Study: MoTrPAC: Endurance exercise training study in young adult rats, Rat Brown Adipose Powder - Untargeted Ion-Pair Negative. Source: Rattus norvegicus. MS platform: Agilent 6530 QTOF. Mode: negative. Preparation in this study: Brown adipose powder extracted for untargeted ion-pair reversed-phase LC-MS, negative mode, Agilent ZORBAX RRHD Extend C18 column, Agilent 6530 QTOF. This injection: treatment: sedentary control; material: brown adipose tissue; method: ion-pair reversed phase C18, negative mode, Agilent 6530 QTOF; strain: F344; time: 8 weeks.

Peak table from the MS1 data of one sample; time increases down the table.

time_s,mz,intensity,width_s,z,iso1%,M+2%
869,1134.012,2.9e3,17,-,-,-
869,472.144,2.6e3,5,-,-,-
869,570.305,2.5e3,17,-,-,-
870,794.923,4.5e3,4,-,-,-
870,472.321,4.2e3,5,-,-,-
870,1034.001,3.2e3,40,-,-,-
870,931.988,2.5e3,22,-,-,-
871,243.188,9.0e3,5,-,-,-
871,516.169,4.3e3,5,-,-,-
871,1148.006,3.1e3,13,-,-,-
871,291.188,2.5e3,8,-,-,-
871,959.992,2.3e3,34,-,-,-
872,388.231,9.9e3,5,-,-,-
872,1044.293,9.9e3,6,1,56,17
872,280.152,6.4e3,12,-,-,-
872,389.294,5.7e3,39,-,-,-
872,560.195,4.2e3,6,-,-,-
872,489.346,4.0e3,9,-,-,-
872,1066.275,2.8e3,7,-,-,-
873,563.269,1.2e4,5,-,-,-
873,564.288,7.7e3,4,-,-,-
873,1081.680,3.6e3,9,-,-,-
873,604.219,2.8e3,5,-,-,-
873,1003.987,2.5e3,8,-,-,-
874,607.295,6.2e3,6,1,39,-
874,974.256,5.9e3,8,1,40,-
874,593.251,4.6e3,5,-,-,-
874,651.318,4.4e3,6,-,-,-
874,494.318,3.2e3,16,-,-,-
874,612.364,2.9e3,12,-,-,-
874,1094.002,2.5e3,17,-,-,-
875,683.235,1.2e4,5,1,27,18
875,581.312,9.2e3,5,1,36,-
875,223.163,7.8e3,5,-,-,-
875,334.194,7.3e3,5,-,-,-
875,768.210,6.9e3,5,-,-,-
875,573.355,4.5e3,6,-,-,-
875,990.964,4.2e3,7,-,-,-
875,853.184,3.9e3,4,-,-,-
875,603.289,3.3e3,5,-,-,-
875,1172.007,2.8e3,15,-,-,-
875,938.158,2.4e3,4,-,-,-
876,310.168,1.1e4,4,-,-,-
876,821.012,7.0e3,14,-,-,-
876,905.987,5.3e3,15,-,-,-
876,283.252,2.5e3,18,-,-,-
876,1075.981,2.5e3,12,-,-,-
876,1024.000,2.4e3,12,-,-,-
877,489.354,4.8e3,20,-,-,-
877,455.229,4.6e3,4,-,-,-
877,527.313,3.4e3,4,-,-,-
877,991.992,2.7e3,15,-,-,-
877,937.383,2.5e3,5,-,-,-
877,143.986,2.4e3,49,-,-,-
878,543.354,1.3e4,5,1,29,-
878,745.449,1.2e4,5,1,57,14
878,815.262,1.1e4,10,-,-,-
878,227.195,1.0e4,7,-,-,-
878,505.332,9.4e3,6,1,27,-
878,808.574,8.5e3,22,1,62,34
878,518.256,8.0e3,5,-,-,-
878,767.430,6.1e3,5,1,42,-
878,737.419,5.2e3,4,-,-,-
878,505.244,4.9e3,4,-,-,-
878,1070.189,4.0e3,8,-,-,-
878,374.155,3.9e3,7,-,-,-
878,844.928,3.8e3,5,-,-,-
878,754.504,3.8e3,6,1,57,-
878,901.242,3.6e3,7,1,59,-
878,652.063,3.5e3,13,1,53,-
878,568.088,2.4e3,7,-,-,-
879,730.287,1.3e4,9,-,-,-
879,393.163,1.1e4,10,-,-,-
879,569.261,1.1e4,6,-,-,-
879,736.038,9.7e3,13,1,23,13
879,557.415,7.8e3,5,1,37,-
879,1155.164,3.0e3,7,-,-,-
879,1064.438,2.9e3,7,1,50,-
879,986.218,2.3e3,7,1,55,-
880,293.173,7.4e3,7,-,-,-
880,611.302,7.2e3,5,1,32,-
880,611.365,7.2e3,6,-,-,-
880,494.279,3.6e3,19,-,-,-
880,432.299,3.5e3,5,-,-,-
881,685.418,1.4e4,6,1,36,-
881,1000.288,9.6e3,6,1,42,26
881,314.163,9.6e3,10,-,-,-
881,900.238,8.0e3,10,-,-,-
881,734.398,6.0e3,4,-,-,-
881,755.371,5.7e3,4,1,52,-
881,567.095,4.6e3,5,-,-,-
881,816.266,4.3e3,7,-,-,-
882,577.364,1.3e4,9,1,24,-
882,651.062,1.3e4,12,-,-,-
882,603.295,1.2e4,6,1,29,-
882,498.254,9.2e3,5,-,-,-
882,824.536,8.4e3,9,1,62,27
882,600.320,6.5e3,5,1,45,-
882,482.116,6.4e3,10,-,-,-
882,360.215,6.2e3,5,-,-,-
882,985.213,5.9e3,8,-,-,-
882,323.162,5.8e3,14,1,28,-
882,281.168,5.4e3,5,-,-,-
882,647.314,4.7e3,6,-,-,-
882,731.290,4.6e3,8,1,51,-
882,752.480,4.5e3,6,1,62,-
882,1020.314,3.3e3,6,-,-,-
882,659.330,2.6e3,5,-,-,-
882,1116.019,2.4e3,7,-,-,-
882,607.363,2.4e3,7,-,-,-
883,526.306,1.1e4,6,-,-,-
883,450.255,7.7e3,6,-,-,-
883,555.335,6.8e3,5,-,-,-
883,552.321,2.9e3,7,-,-,-
884,556.293,3.6e3,4,-,-,-
885,931.448,1.3e4,8,1,56,31
885,953.429,1.0e4,9,1,46,25
885,481.250,1.0e4,6,-,-,-
885,474.255,7.6e3,6,-,-,-
885,567.348,7.3e3,4,1,58,-
885,1038.405,5.1e3,9,1,55,-
885,1123.387,3.3e3,6,1,72,-
885,967.454,3.1e3,6,-,-,-
885,763.439,2.4e3,5,-,-,-
885,521.264,2.3e3,5,-,-,-
886,579.296,9.3e3,5,-,-,-
886,1044.160,6.7e3,4,-,-,-
886,389.303,4.1e3,7,-,-,-
886,960.189,3.9e3,6,-,-,-
886,786.259,2.7e3,8,-,-,-
887,470.267,3.9e3,5,-,-,-
887,654.240,2.7e3,10,-,-,-
887,573.326,2.6e3,6,-,-,-
888,522.300,1.3e4,5,1,29,-
888,253.215,4.5e3,7,-,-,-
888,945.472,4.2e3,5,-,-,-
888,935.193,4.2e3,4,-,-,-
888,494.298,3.7e3,22,-,-,-
888,479.298,3.1e3,6,-,-,-
888,675.221,2.8e3,4,-,-,-
889,434.236,7.1e3,5,-,-,-
889,808.598,6.8e3,18,-,-,-
889,313.169,4.9e3,14,-,-,-
889,921.480,4.8e3,3,-,-,-
889,496.311,4.5e3,14,-,-,-
889,829.292,2.9e3,5,-,-,-
889,494.330,2.6e3,21,-,-,-
890,535.240,1.1e4,5,1,27,-
890,665.094,7.0e3,10,1,23,-
890,620.218,4.4e3,5,-,-,-
890,489.366,3.1e3,5,-,-,-
890,685.273,2.8e3,5,-,-,-
890,554.299,2.8e3,14,-,-,-
890,581.120,2.6e3,9,-,-,-
890,616.251,2.4e3,7,-,-,-
891,495.139,1.4e4,11,-,-,-
891,670.233,8.9e3,5,-,-,-
891,407.188,7.9e3,11,-,-,-
891,605.246,7.3e3,6,-,-,-
891,669.297,6.3e3,6,1,46,-
891,295.228,6.1e3,4,-,-,-
891,673.358,5.6e3,9,1,55,27
891,471.215,5.5e3,5,1,31,-
891,776.453,5.4e3,5,1,53,-
891,818.501,4.8e3,6,1,68,-
891,798.437,2.9e3,4,-,-,-
891,337.186,2.8e3,10,-,-,-
891,132.923,2.7e3,14,-,-,-
891,627.230,2.6e3,4,-,-,-
891,852.583,2.5e3,8,-,-,-
891,840.187,2.4e3,11,-,-,-
891,933.430,2.4e3,9,-,-,-
892,645.305,1.4e4,5,1,32,-
892,826.470,1.2e4,5,1,46,-
892,976.306,9.6e3,7,1,41,-
892,378.156,6.9e3,4,-,-,-
892,848.454,5.3e3,5,1,50,-
892,640.283,4.2e3,6,-,-,-
892,730.620,3.3e3,18,-,-,-
893,592.252,1.2e4,5,1,24,-
893,651.376,7.9e3,10,-,-,-
893,833.464,5.8e3,5,1,56,-
893,1020.612,5.3e3,4,1,28,-
893,461.288,4.5e3,5,-,-,-
893,335.190,3.4e3,4,-,-,-
893,677.232,3.2e3,5,-,-,-
893,969.595,3.1e3,4,1,61,-
893,922.354,2.5e3,4,-,-,-
893,388.180,2.5e3,8,-,-,-
893,1027.612,2.4e3,5,-,-,-
894,751.275,1.1e4,6,-,-,-
894,1100.652,9.6e3,4,1,51,-
894,594.342,8.8e3,5,-,-,-
894,929.494,8.8e3,6,1,44,21
894,995.609,7.3e3,5,1,61,-
894,836.253,7.0e3,6,-,-,-
894,802.470,5.8e3,6,1,56,25
894,646.233,5.5e3,4,-,-,-
894,660.349,5.4e3,6,1,32,-
894,1014.471,3.8e3,5,1,55,-
894,1185.631,3.5e3,4,-,-,-
894,1006.207,2.9e3,4,-,-,-
894,830.504,2.8e3,5,-,-,-
894,1074.637,2.7e3,5,1,55,-
895,580.117,9.1e3,10,-,-,-
895,566.330,3.5e3,5,-,-,-
895,544.281,3.2e3,4,-,-,-
895,226.189,3.0e3,8,-,-,-
895,496.142,3.0e3,10,-,-,-
895,835.049,3.0e3,5,-,-,-
895,283.264,2.9e3,18,-,-,-
895,1099.447,2.6e3,4,-,-,-
896,609.256,1.3e4,5,1,32,-
896,892.517,9.6e3,4,1,63,30
896,714.296,8.2e3,5,1,36,-
896,303.233,7.7e3,5,1,27,-
896,850.469,6.7e3,5,1,72,-
896,1026.321,4.6e3,6,1,54,-
896,594.302,4.6e3,5,-,-,-
896,750.071,4.1e3,10,-,-,-
896,694.233,4.0e3,10,-,-,-
896,652.379,3.7e3,9,-,-,-
896,205.083,3.6e3,7,-,-,-
896,758.336,3.3e3,9,-,-,-
896,639.411,3.3e3,6,1,47,-
896,506.348,3.3e3,5,-,-,-
896,310.164,2.7e3,9,-,-,-
896,872.454,2.7e3,9,-,-,-
896,843.312,2.6e3,10,-,-,-
896,297.243,2.5e3,11,-,-,-
896,779.210,2.5e3,4,-,-,-
896,360.222,2.3e3,4,-,-,-
897,972.371,1.1e4,5,1,48,18
897,706.282,7.4e3,5,1,35,-
897,1002.321,6.4e3,7,1,52,33
897,811.515,6.3e3,4,1,47,29
897,482.348,5.5e3,7,-,-,-
897,436.253,4.1e3,7,-,-,-
897,161.093,3.2e3,5,-,-,-
897,435.211,3.2e3,6,-,-,-
897,799.275,2.8e3,4,-,-,-
897,740.255,2.4e3,4,-,-,-
897,567.330,2.4e3,8,-,-,-
897,711.323,2.3e3,5,-,-,-
897,528.473,2.3e3,10,-,-,-
898,411.241,1.1e4,5,1,28,-
898,670.233,1.0e4,5,1,30,-
898,1001.563,9.2e3,5,1,56,-
898,1067.612,7.3e3,3,-,-,-
898,827.473,5.9e3,5,1,36,-
898,860.252,5.9e3,5,1,42,-
898,528.308,5.2e3,9,1,31,-
898,953.494,5.2e3,6,1,46,-
898,986.605,5.2e3,4,1,54,-
898,755.211,5.0e3,5,1,31,-
898,485.325,4.3e3,6,-,-,-
898,1172.652,3.4e3,4,1,71,-
898,854.503,3.2e3,5,1,51,-
898,483.351,3.2e3,5,-,-,-
898,1025.563,3.1e3,4,-,-,-
898,945.229,2.4e3,7,-,-,-
898,1069.619,2.4e3,4,-,-,-
898,1164.635,2.4e3,4,-,-,-
899,446.287,1.1e4,5,1,33,-
899,687.324,1.1e4,5,1,34,15
899,684.349,9.2e3,5,1,38,-
899,775.276,8.4e3,6,1,38,-
899,1128.588,7.0e3,5,1,60,-
899,383.291,5.0e3,5,-,-,-
899,1094.558,4.6e3,6,-,-,-
899,897.479,4.2e3,4,1,35,-
899,527.297,3.8e3,7,-,-,-
899,1145.676,3.6e3,6,-,-,-
899,1023.543,2.7e3,4,-,-,-
899,1057.619,2.6e3,4,-,-,-
899,942.104,2.5e3,4,-,-,-
899,664.287,2.5e3,5,-,-,-
900,1143.583,1.3e4,4,1,57,-
900,1052.337,1.3e4,8,1,63,19
900,741.244,1.1e4,8,1,32,-
900,655.420,9.4e3,5,1,53,-
900,455.268,7.2e3,5,-,-,-
900,275.201,5.2e3,4,-,-,-
900,1165.568,4.6e3,5,1,64,-
900,826.223,4.2e3,5,-,-,-
900,977.563,3.6e3,5,-,-,-
900,738.268,2.5e3,4,-,-,-
901,543.308,8.8e3,6,-,-,-
901,1175.598,8.2e3,5,1,59,24
901,546.285,7.7e3,6,1,27,-
901,540.331,7.4e3,5,1,33,-
901,620.357,6.3e3,6,-,-,-
901,1121.678,5.8e3,5,1,73,27
901,1104.588,5.3e3,6,1,46,-
901,499.295,4.7e3,5,-,-,-
901,399.250,2.8e3,4,-,-,-
901,1070.555,2.4e3,4,-,-,-
902,522.284,1.2e4,5,1,33,-
902,1080.589,7.4e3,5,1,59,21
902,646.234,4.8e3,6,-,-,-
902,533.288,4.5e3,6,1,36,-
902,505.312,3.4e3,5,-,-,-
902,1182.657,2.5e3,4,1,68,-
903,836.253,1.1e4,6,1,39,11
903,557.291,7.5e3,4,-,-,-
903,353.223,4.9e3,4,-,-,-
903,564.333,4.6e3,4,1,41,-
903,830.500,4.4e3,6,1,54,27
903,356.205,4.1e3,5,-,-,-
903,143.991,3.7e3,10,-,-,-
903,745.328,3.0e3,5,-,-,-
903,141.016,2.8e3,23,-,-,-
903,816.484,2.7e3,4,1,54,-
903,748.301,2.5e3,5,-,-,-
904,858.532,1.2e4,5,1,57,19
904,349.205,7.4e3,5,-,-,-
904,594.268,5.6e3,4,1,37,-
904,921.232,5.6e3,5,1,41,-
904,881.570,4.8e3,4,-,-,-
904,770.533,3.7e3,4,-,-,-
904,943.508,3.6e3,4,1,47,-
904,328.198,3.4e3,5,-,-,-
904,1028.621,3.2e3,4,-,-,-
904,402.298,2.7e3,16,-,-,-
904,519.367,2.4e3,5,-,-,-
905,433.236,1.3e4,4,1,24,-
905,604.360,1.3e4,4,-,-,-
905,447.215,8.5e3,5,1,23,-
905,608.343,6.7e3,3,-,-,-
905,389.309,4.9e3,18,-,-,-
905,681.301,4.7e3,4,-,-,-
905,470.261,3.9e3,14,-,-,-
905,1006.209,3.4e3,5,1,36,-
906,568.252,1.1e4,5,-,-,-
906,496.231,8.5e3,7,-,-,-
906,680.309,4.2e3,6,-,-,-
910,391.254,2.6e3,5,-,-,-
911,297.244,1.4e4,4,-,-,-
911,603.406,1.3e4,4,-,-,-
911,424.178,1.1e4,4,-,-,-
911,473.231,1.1e4,3,-,-,-
911,679.247,8.2e3,5,1,32,-
911,470.261,6.5e3,4,1,28,-
911,573.305,5.5e3,4,-,-,-
911,764.224,4.1e3,5,1,34,-
911,591.293,3.5e3,3,-,-,-
911,679.110,3.3e3,4,-,-,-
911,401.899,3.3e3,5,-,-,-
911,486.877,3.3e3,6,-,-,-
911,751.278,3.1e3,4,-,-,-
911,657.277,2.5e3,3,-,-,-
911,921.232,2.5e3,5,-,-,-
911,316.921,2.4e3,5,-,-,-
911,62.987,2.3e3,9,-,-,-
912,438.269,1.1e4,5,1,31,-
912,730.313,5.8e3,5,-,-,-
912,593.305,5.1e3,5,-,-,-
912,589.389,4.9e3,8,-,-,-
912,356.281,4.2e3,5,-,-,-
912,594.134,3.9e3,4,-,-,-
912,500.279,3.7e3,6,-,-,-
912,396.146,3.0e3,7,-,-,-
912,569.322,3.0e3,5,-,-,-
912,571.854,2.9e3,6,-,-,-
912,1002.322,2.6e3,5,-,-,-
913,502.295,1.4e4,5,1,34,-
913,419.277,6.5e3,5,1,20,-
913,431.277,5.7e3,5,-,-,-
913,801.235,5.0e3,5,-,-,-
913,549.319,4.6e3,6,-,-,-
913,568.326,2.8e3,5,-,-,-
913,231.944,2.8e3,5,-,-,-
913,132.924,2.3e3,7,-,-,-
914,386.195,1.2e4,4,1,21,-
914,458.349,1.0e4,6,1,29,-
914,383.222,1.0e4,3,-,-,-
914,526.296,9.9e3,7,1,32,-
914,716.257,8.5e3,5,1,23,-
914,648.250,8.5e3,4,-,-,-
914,461.322,8.2e3,6,1,21,19
914,692.314,6.7e3,5,1,33,-
914,838.269,6.1e3,4,-,-,-
914,940.623,6.0e3,4,1,47,-
914,130.944,5.9e3,7,-,-,-
914,733.227,5.8e3,4,-,-,-
914,623.321,5.4e3,5,1,35,-
914,818.205,4.1e3,4,-,-,-
914,570.324,4.0e3,6,-,-,-
914,543.328,4.0e3,5,-,-,-
914,161.093,3.7e3,6,-,-,-
914,923.247,3.6e3,4,-,-,-
914,713.353,3.5e3,5,-,-,-
914,461.363,3.1e3,6,-,-,-
914,368.280,3.0e3,5,-,-,-
914,205.083,2.9e3,7,-,-,-
914,673.367,2.8e3,5,-,-,-
914,141.017,2.8e3,8,-,-,-
914,1023.647,2.7e3,6,1,52,-
914,561.357,2.4e3,5,-,-,-
915,460.284,1.4e4,5,1,35,-
